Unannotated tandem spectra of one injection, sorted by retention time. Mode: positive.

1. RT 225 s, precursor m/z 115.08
strong (>30%): 97.065
weak (<5%): 79.055 91.949 92.000

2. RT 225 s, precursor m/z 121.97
strong (>30%): 80.946 116.966
medium (5-30%): 79.018 98.956

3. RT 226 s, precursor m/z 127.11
strong (>30%): 81.070 84.960 85.065 85.964 109.065 109.101 127.112
medium (5-30%): 79.055 80.946 116.966

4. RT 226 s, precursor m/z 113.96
strong (>30%): 90.948 113.964
medium (5-30%): 79.055 91.002 91.058 96.081 108.959
weak (<5%): 86.061

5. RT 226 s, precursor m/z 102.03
strong (>30%): 79.019
medium (5-30%): 88.024 97.008
weak (<5%): 78.998 84.053 91.002

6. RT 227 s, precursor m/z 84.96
strong (>30%): 84.960
medium (5-30%): 85.029 85.065
weak (<5%): 83.911 85.052

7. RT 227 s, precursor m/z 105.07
strong (>30%): 105.070
medium (5-30%): 79.055 95.050 103.055
weak (<5%): 77.039 88.028

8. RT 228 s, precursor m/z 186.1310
strong (>30%): 145.104 163.115
medium (5-30%): 75.027 77.006 79.022 93.037 95.016 107.053 121.068 127.094

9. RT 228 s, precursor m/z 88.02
strong (>30%): 86.007 88.022
medium (5-30%): 76.999 77.002 85.007

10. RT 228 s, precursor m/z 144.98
strong (>30%): 121.966 122.020
medium (5-30%): 79.022 103.956
weak (<5%): 84.960

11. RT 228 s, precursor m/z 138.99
strong (>30%): 115.970 121.029
medium (5-30%): 79.950 83.050 93.070 95.086 97.960 116.972 121.102
weak (<5%): 83.086

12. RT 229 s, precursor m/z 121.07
strong (>30%): 79.950 93.070 115.970
medium (5-30%): 86.004 91.055
weak (<5%): 76.999 97.960

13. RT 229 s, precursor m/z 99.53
strong (>30%): 81.071 88.005
medium (5-30%): 79.018 79.055 83.086 86.004 97.010
weak (<5%): 76.999 80.946 87.005

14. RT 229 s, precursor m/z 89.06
strong (>30%): 87.005
medium (5-30%): 77.999

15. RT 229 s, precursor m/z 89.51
strong (>30%): 87.005
medium (5-30%): 77.999
weak (<5%): 75.497

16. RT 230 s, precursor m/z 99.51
strong (>30%): 81.071 88.005
medium (5-30%): 76.999 79.055 83.086 86.004 97.010
weak (<5%): 79.018

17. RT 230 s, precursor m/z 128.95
strong (>30%): 83.086 111.081 128.951
medium (5-30%): 83.050 88.969 93.070
weak (<5%): 85.065 111.045

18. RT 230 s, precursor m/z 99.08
strong (>30%): 81.070 87.005 88.005
medium (5-30%): 78.000 79.055 80.946 97.010 99.081
weak (<5%): 90.948

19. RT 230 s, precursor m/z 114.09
strong (>30%): 90.948 114.092
weak (<5%): 79.055 91.002 91.058 96.081 97.065 108.959

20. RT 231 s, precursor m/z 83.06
strong (>30%): 80.035 83.061
medium (5-30%): 79.963

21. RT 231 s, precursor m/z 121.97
strong (>30%): 80.946 116.966
medium (5-30%): 79.019 98.956
weak (<5%): 121.966

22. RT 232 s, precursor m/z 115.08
strong (>30%): 97.065
medium (5-30%): 79.055
weak (<5%): 76.014 90.948 92.000 97.102

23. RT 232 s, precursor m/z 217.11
strong (>30%): 111.045 155.070 173.081 217.107
medium (5-30%): 101.060 129.055 129.070 130.032 193.947 199.096

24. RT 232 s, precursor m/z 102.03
strong (>30%): 79.018
medium (5-30%): 88.024
weak (<5%): 97.008

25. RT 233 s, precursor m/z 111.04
strong (>30%): 88.005 93.070 97.010
medium (5-30%): 83.050 83.086 87.005 91.055 105.062 106.004

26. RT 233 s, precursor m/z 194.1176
strong (>30%): 170.973 194.118
medium (5-30%): 135.044 141.970 142.980
weak (<5%): 75.047 82.934 116.966 152.963 180.127

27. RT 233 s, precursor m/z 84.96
strong (>30%): 84.960
medium (5-30%): 85.029 85.065
weak (<5%): 85.052

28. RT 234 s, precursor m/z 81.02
strong (>30%): 81.018
medium (5-30%): 79.018 79.055
weak (<5%): 76.874

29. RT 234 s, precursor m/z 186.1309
strong (>30%): 145.104 163.115
medium (5-30%): 75.027 77.006 79.022 93.037 95.016 107.053 127.094
weak (<5%): 121.068

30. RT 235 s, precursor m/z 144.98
strong (>30%): 121.966 122.020
medium (5-30%): 79.022 103.956
weak (<5%): 84.960

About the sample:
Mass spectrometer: Q Exactive
Preparation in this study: 137 standards mixed equimolar at 10 uM, serial 1:10 dilutions to 100 pM; analysed on a Q Exactive, injected in triplicate on different days.
Sample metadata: run type: standard; dose: 1 nM; method: Q Exactive; material: mixture of 137 standard compounds
Title: 137 Standarts QE No Background
